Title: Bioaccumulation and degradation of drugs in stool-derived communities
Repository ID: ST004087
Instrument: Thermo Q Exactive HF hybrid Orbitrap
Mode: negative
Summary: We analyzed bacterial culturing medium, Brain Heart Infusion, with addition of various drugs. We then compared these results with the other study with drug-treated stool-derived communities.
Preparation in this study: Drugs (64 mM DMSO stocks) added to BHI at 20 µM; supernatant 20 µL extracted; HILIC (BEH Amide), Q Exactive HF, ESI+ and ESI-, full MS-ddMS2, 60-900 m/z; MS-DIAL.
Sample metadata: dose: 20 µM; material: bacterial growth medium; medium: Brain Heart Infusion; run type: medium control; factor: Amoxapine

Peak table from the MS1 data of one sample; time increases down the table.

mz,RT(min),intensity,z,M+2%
296.957,1.92,2.8e5,-,-
566.284,1.92,2.7e5,1,-
113.806,1.92,1.8e5,-,-
479.062,1.92,1.6e5,-,-
401.119,1.92,1.6e5,-,-
590.226,1.92,1.5e5,-,-
262.120,1.92,1.5e5,-,-
267.010,1.92,1.5e5,-,-
232.119,1.92,1.4e5,-,-
555.140,1.92,1.3e5,-,-
201.034,1.93,1.4e6,1,4
152.986,1.93,1.2e6,-,-
265.019,1.93,1.1e6,1,-
116.071,1.93,9.8e5,1,-
152.023,1.93,7.8e5,-,-
429.145,1.93,7.3e5,-,-
472.194,1.93,6.2e5,-,-
132.056,1.93,4.5e5,-,-
175.024,1.93,4.4e5,-,-
353.068,1.93,4.1e5,-,-
108.019,1.93,2.9e5,-,-
505.267,1.93,2.4e5,-,-
113.803,1.93,2.4e5,-,-
385.148,1.93,2.4e5,-,-
552.199,1.93,2.0e5,-,-
416.204,1.93,1.9e5,-,-
271.111,1.93,1.8e5,-,-
343.102,1.93,1.6e5,-,-
248.080,1.93,1.5e5,-,-
172.097,1.93,6.2e5,-,-
157.036,1.93,5.9e5,-,-
466.148,1.93,5.2e5,1,-
363.167,1.93,2.5e5,-,-
404.183,1.93,2.3e5,-,-
477.197,1.93,2.0e5,-,-
273.109,1.93,1.5e5,-,-
84.950,1.93,1.4e5,-,-
310.080,1.93,1.3e5,-,-
430.183,1.93,1.3e5,-,-
281.025,1.93,1.3e5,-,-
89.024,1.94,1.5e6,-,-
263.081,1.94,1.1e6,1,37
327.029,1.94,3.4e5,-,-
521.225,1.94,2.1e5,-,-
204.070,1.94,2.1e5,-,-
194.012,1.94,2.0e5,-,-
180.033,1.94,1.6e5,-,-
402.152,1.94,1.6e5,-,-
226.145,1.94,1.5e5,-,-
214.022,1.94,1.5e5,-,-
68.995,1.95,8.6e5,-,-
188.092,1.95,6.7e5,1,-
293.115,1.95,6.1e5,-,-
61.987,1.95,5.9e5,-,-
429.200,1.95,4.4e5,-,-
629.237,1.95,4.1e5,1,-
425.205,1.95,4.0e5,-,-
315.081,1.95,3.4e5,-,-
82.953,1.95,3.2e5,-,-
390.240,1.95,3.0e5,1,-
228.068,1.95,2.0e5,-,-
291.103,1.95,1.7e5,-,-
209.012,1.95,1.6e5,-,-
232.083,1.95,1.5e5,-,-
249.019,1.95,1.4e5,-,-
135.970,1.95,1.4e5,-,-
319.940,1.95,1.4e5,-,-
112.040,1.95,1.3e5,-,-
226.083,1.95,1.3e5,-,-
201.088,1.96,1.4e6,1,-
202.072,1.96,6.3e5,-,-
386.157,1.96,3.6e5,1,-
572.273,1.96,2.4e5,-,-
494.178,1.96,2.3e5,-,-
186.077,1.96,1.6e5,-,-
426.236,1.96,1.4e5,-,-
350.091,1.96,1.3e5,-,-
303.095,1.96,1.3e5,-,-
570.351,1.96,2.8e5,1,-
131.034,1.96,2.8e5,-,-
323.092,1.96,2.0e5,-,-
381.152,1.96,1.8e5,-,-
602.320,1.96,1.5e5,-,-
473.278,1.96,1.3e5,-,-
290.071,1.97,3.8e5,-,-
154.980,1.97,3.7e5,-,-
174.040,1.97,3.7e5,-,-
211.028,1.97,3.1e5,-,-
173.071,1.97,2.3e5,-,-
252.948,1.97,2.0e5,-,-
181.098,1.97,1.7e5,-,-
216.036,1.97,1.4e5,-,-
237.161,1.97,1.4e5,-,-
257.089,1.97,1.3e5,-,-
225.061,1.98,1.1e6,1,-
255.072,1.98,1.0e6,1,-
313.114,1.98,8.8e5,-,-
113.024,1.98,4.4e5,-,-
311.141,1.98,3.3e5,1,-
439.293,1.98,2.7e5,1,-
114.055,1.98,2.4e5,-,-
185.056,1.98,2.2e5,-,-
163.061,1.98,1.8e5,-,-
275.059,1.98,1.7e5,-,-
393.098,1.98,1.6e5,-,-
269.088,1.98,1.4e5,-,-
182.068,1.98,1.4e5,-,-
158.045,1.98,1.2e6,1,-
338.110,1.98,8.4e5,1,-
213.034,1.98,3.3e5,-,-
456.233,1.98,3.2e5,1,-
219.077,1.98,3.1e5,-,-
378.217,1.98,2.5e5,1,-
477.247,1.98,2.4e5,-,-
143.034,1.98,2.2e5,-,-
123.056,1.98,1.9e5,-,-
271.130,1.98,1.8e5,-,-
554.273,1.98,1.3e5,-,-
522.304,1.99,2.5e5,-,-
296.100,1.99,2.3e5,-,-
198.077,1.99,2.1e5,-,-
325.152,1.99,1.9e5,-,-
149.045,1.99,1.7e5,-,-
241.083,2.00,9.6e5,1,-
285.113,2.00,4.2e5,-,-
414.200,2.00,3.4e5,-,-
71.013,2.00,3.2e5,-,-
363.129,2.00,2.2e5,-,-
250.133,2.00,2.1e5,-,-
98.035,2.00,1.9e5,-,-
169.098,2.00,1.7e5,-,-
62.283,2.00,1.6e5,-,-
62.284,2.00,1.6e5,-,-
411.189,2.00,1.5e5,-,-
312.132,2.00,1.4e5,-,-
287.110,2.00,1.3e5,-,-
184.072,2.00,7.8e5,1,-
217.030,2.00,7.4e5,-,-
61.987,2.00,6.1e5,-,-
298.130,2.00,4.3e5,1,-
368.194,2.00,4.1e5,-,-
493.315,2.00,3.7e5,1,-
94.994,2.00,2.7e5,-,-
275.071,2.00,2.5e5,-,-
275.045,2.00,2.3e5,-,-
388.209,2.00,2.1e5,-,-
405.236,2.00,1.8e5,-,-
404.171,2.00,1.8e5,-,-
271.145,2.00,1.8e5,-,-
431.192,2.00,1.6e5,-,-
590.251,2.00,1.6e5,-,-
258.052,2.00,1.4e5,-,-
94.980,2.01,1.0e6,-,-
367.105,2.01,5.1e5,1,-
242.052,2.01,4.3e5,-,-
198.088,2.01,2.5e5,-,-
411.108,2.01,2.3e5,-,-
530.239,2.01,2.2e5,1,-
248.023,2.01,1.9e5,-,-
468.247,2.01,1.7e5,-,-
399.225,2.01,1.5e5,-,-
586.419,2.01,1.3e5,-,-
306.157,2.02,8.4e5,-,-
68.995,2.02,8.3e5,-,-
625.303,2.02,4.8e5,1,-
216.930,2.02,3.1e5,-,-
299.034,2.02,3.0e5,-,-
157.014,2.02,2.2e5,-,-
340.224,2.03,1.4e6,1,-
279.148,2.03,4.3e5,1,33
60.793,2.03,4.0e5,-,-
60.792,2.03,3.8e5,-,-
372.157,2.03,3.7e5,1,-
458.263,2.03,3.5e5,-,-
244.169,2.03,3.3e5,-,-
124.040,2.03,2.6e5,-,-
199.181,2.03,2.0e5,-,-
406.235,2.03,1.9e5,-,-
250.060,2.03,1.7e5,-,-
78.779,2.03,1.6e5,-,-
78.781,2.03,1.3e5,-,-
214.083,2.03,1.3e6,-,-
887.469,2.03,7.7e5,1,15
582.315,2.03,3.7e5,1,-
343.096,2.03,3.3e5,-,-
354.141,2.03,3.0e5,-,-
690.384,2.03,2.4e5,1,-
311.159,2.03,2.3e5,-,-
377.228,2.03,2.2e5,-,-
306.167,2.03,2.2e5,-,-
195.113,2.03,2.0e5,-,-
418.256,2.03,1.6e5,-,-
316.167,2.04,6.7e5,-,-
346.141,2.04,3.7e5,1,-
225.052,2.04,1.8e5,-,-
289.104,2.04,1.5e5,-,-
489.272,2.04,1.5e5,-,-
230.103,2.05,1.4e6,1,-
116.071,2.05,8.7e5,-,-
247.039,2.05,4.0e5,-,-
212.093,2.05,2.5e5,-,-
450.236,2.05,1.6e5,-,-
538.362,2.05,1.5e5,-,-
283.120,2.06,1.3e6,1,-
376.225,2.06,6.2e5,-,-
399.261,2.06,2.5e5,1,-
333.029,2.06,1.4e5,-,-
434.159,2.06,1.3e5,-,-
235.120,2.06,4.7e5,-,-
329.126,2.06,3.3e5,-,-
390.168,2.06,2.3e5,-,-
344.097,2.06,2.0e5,-,-
226.862,2.07,1.3e6,-,-
144.909,2.07,7.2e5,-,-
192.077,2.07,7.2e5,-,-
266.115,2.07,5.1e5,1,-
61.987,2.07,4.7e5,-,-
246.848,2.07,2.3e5,-,-
225.865,2.07,2.1e5,-,-
496.315,2.07,1.6e5,-,-
79.956,2.07,1.4e5,-,-
143.901,2.07,1.3e5,-,-
306.157,2.08,4.1e5,-,-
80.964,2.08,3.1e5,-,-
523.124,2.08,2.8e5,-,-
268.032,2.08,2.5e5,-,-
352.163,2.08,2.2e5,-,-
439.139,2.08,1.9e5,-,-
125.024,2.08,1.9e5,-,-
315.011,2.08,1.8e5,-,-
413.277,2.08,1.7e5,-,-
359.001,2.08,1.4e5,-,-
467.080,2.08,1.1e6,1,-
267.092,2.08,9.7e5,1,-
634.326,2.08,8.7e5,1,10
231.932,2.08,8.2e5,-,-
322.072,2.08,7.3e5,1,-
165.076,2.08,6.9e5,-,-
412.209,2.08,4.9e5,1,-
295.053,2.08,4.3e5,-,-
240.099,2.08,4.3e5,-,-
421.137,2.08,3.7e5,1,-
211.082,2.08,3.3e5,-,-
575.203,2.08,3.2e5,1,-
215.086,2.08,2.0e5,-,-
332.114,2.08,1.9e5,-,-
187.941,2.08,1.7e5,-,-
313.098,2.08,1.5e5,-,-
173.056,2.09,1.3e6,1,-
519.159,2.09,1.3e6,1,8
113.035,2.09,8.4e5,-,-
442.218,2.09,3.9e5,-,-
143.045,2.09,3.3e5,-,-
487.187,2.09,2.3e5,-,-
145.991,2.09,2.2e5,-,-
358.083,2.09,1.9e5,-,-
391.220,2.09,1.8e5,-,-
279.070,2.09,1.5e5,-,-
316.167,2.10,1.1e6,1,-
537.239,2.10,3.2e5,-,-
391.149,2.10,2.7e5,-,-
763.372,2.10,2.0e5,1,-
588.308,2.10,1.6e5,-,-
191.002,2.10,1.6e5,-,-
359.108,2.10,1.3e5,-,-
509.237,2.11,5.3e5,1,-
404.113,2.11,3.1e5,1,-
364.201,2.11,2.7e5,-,-
375.121,2.11,2.3e5,-,-
527.157,2.11,2.3e5,-,-
539.268,2.11,2.1e5,-,-
685.361,2.11,1.8e5,-,-
493.188,2.11,3.2e5,-,-
498.257,2.11,1.7e5,-,-
477.213,2.11,1.5e5,-,-
405.224,2.12,1.5e6,1,-
441.236,2.12,1.0e6,1,-
245.114,2.12,8.7e5,1,-
68.995,2.12,8.2e5,-,-
261.055,2.12,8.0e5,-,-
259.130,2.12,7.6e5,1,-
234.101,2.12,7.1e5,-,-
61.987,2.12,6.0e5,-,-
671.306,2.12,3.9e5,1,-
153.066,2.12,3.3e5,-,-
100.003,2.12,3.1e5,-,-
264.076,2.12,2.4e5,-,-
303.050,2.12,2.2e5,-,-
429.218,2.12,2.1e5,1,-
443.178,2.12,2.0e5,-,-
392.220,2.12,1.8e5,-,-
454.232,2.12,1.6e5,-,-
125.035,2.12,1.3e5,-,-
326.209,2.13,1.5e6,1,-
116.071,2.13,8.1e5,-,-
378.143,2.13,5.2e5,1,-
281.125,2.13,2.3e5,-,-
203.067,2.13,2.3e5,-,-
299.144,2.13,2.3e5,-,-
440.201,2.13,1.7e5,-,-
468.247,2.13,1.7e5,-,-
361.137,2.13,1.6e5,-,-
139.984,2.13,1.1e6,-,-
342.167,2.13,1.1e6,1,-
219.008,2.13,4.6e5,-,-
264.088,2.13,4.2e5,1,-
412.134,2.13,2.1e5,-,-
385.246,2.13,2.1e5,-,-
348.193,2.13,2.0e5,-,-
314.184,2.14,1.4e6,1,-
526.234,2.14,3.8e5,-,-
322.131,2.14,3.2e5,1,-
295.112,2.15,7.9e5,1,-
358.181,2.15,3.9e5,-,-
112.963,2.15,2.0e5,-,-
317.136,2.15,1.9e5,-,-
362.209,2.15,1.5e5,-,-
195.114,2.15,1.5e5,-,-
437.277,2.16,1.1e6,1,-
302.151,2.16,6.5e5,-,-
415.220,2.16,1.7e5,-,-
280.083,2.16,1.7e5,-,-
678.385,2.16,1.6e5,1,-
309.121,2.16,1.3e5,-,-
344.146,2.16,8.7e5,1,-
296.100,2.16,6.4e5,-,-
61.987,2.16,4.9e5,-,-
424.184,2.16,4.7e5,-,-
477.272,2.16,3.0e5,-,-
428.202,2.16,2.9e5,-,-
333.029,2.16,2.6e5,-,-
439.209,2.16,2.3e5,-,-
536.262,2.16,2.2e5,-,-
215.140,2.16,2.1e5,-,-
113.007,2.16,2.1e5,-,-
367.163,2.16,2.1e5,-,-
522.330,2.16,2.1e5,1,-
183.092,2.16,1.5e5,-,-
331.081,2.16,1.5e5,-,-
470.215,2.16,1.4e5,-,-
560.321,2.16,1.3e5,-,-
222.044,2.16,1.3e5,-,-
360.195,2.17,4.9e5,-,-
552.268,2.17,2.3e5,-,-
383.194,2.17,2.1e5,-,-
603.266,2.17,2.1e5,-,-
265.054,2.17,1.9e5,-,-
579.351,2.17,1.8e5,-,-
377.205,2.17,1.3e5,-,-
197.066,2.18,4.1e5,-,-
396.172,2.18,2.9e5,-,-
219.089,2.18,2.8e5,-,-
343.150,2.18,2.1e5,-,-
535.278,2.18,1.3e5,-,-
151.060,2.19,5.9e5,-,-
262.072,2.19,1.9e5,-,-
285.000,2.19,1.7e5,-,-
201.802,2.19,1.5e6,-,-
205.839,2.19,1.5e6,-,-
259.816,2.19,1.5e6,-,-
207.836,2.19,1.4e6,-,-
116.071,2.19,8.7e5,-,-
209.833,2.19,4.1e5,-,-
486.203,2.19,3.9e5,-,-
215.868,2.19,3.7e5,-,-
228.088,2.19,3.4e5,-,-
256.822,2.19,3.0e5,-,-
350.185,2.20,1.4e6,-,-
227.049,2.20,9.2e5,-,-
545.283,2.20,6.1e5,-,-
221.024,2.20,4.4e5,-,-
192.033,2.20,3.5e5,-,-
133.015,2.20,3.4e5,-,-
239.044,2.20,3.4e5,-,-
221.903,2.20,3.3e5,-,-
205.073,2.20,3.2e5,-,-
295.052,2.20,3.1e5,-,-
162.829,2.20,3.0e5,-,-
315.156,2.20,2.6e5,-,-
201.088,2.20,2.5e5,-,-
257.151,2.20,2.5e5,-,-
394.158,2.20,2.4e5,-,-
401.204,2.20,2.3e5,-,-
435.238,2.20,2.2e5,-,-
197.056,2.20,2.0e5,-,-
250.039,2.20,1.9e5,-,-
399.262,2.20,1.8e5,-,-
271.094,2.20,1.7e5,-,-
475.253,2.20,1.5e5,-,-
256.119,2.21,1.4e6,1,-
162.876,2.21,1.2e6,-,-
392.106,2.21,1.1e6,1,36
180.066,2.21,1.0e6,-,-
230.114,2.21,8.5e5,-,-
380.196,2.21,8.4e5,-,-
259.049,2.21,8.3e5,-,-
197.012,2.21,7.7e5,-,-
227.104,2.21,7.7e5,-,-
92.927,2.21,7.3e5,-,-
266.091,2.21,6.6e5,-,-
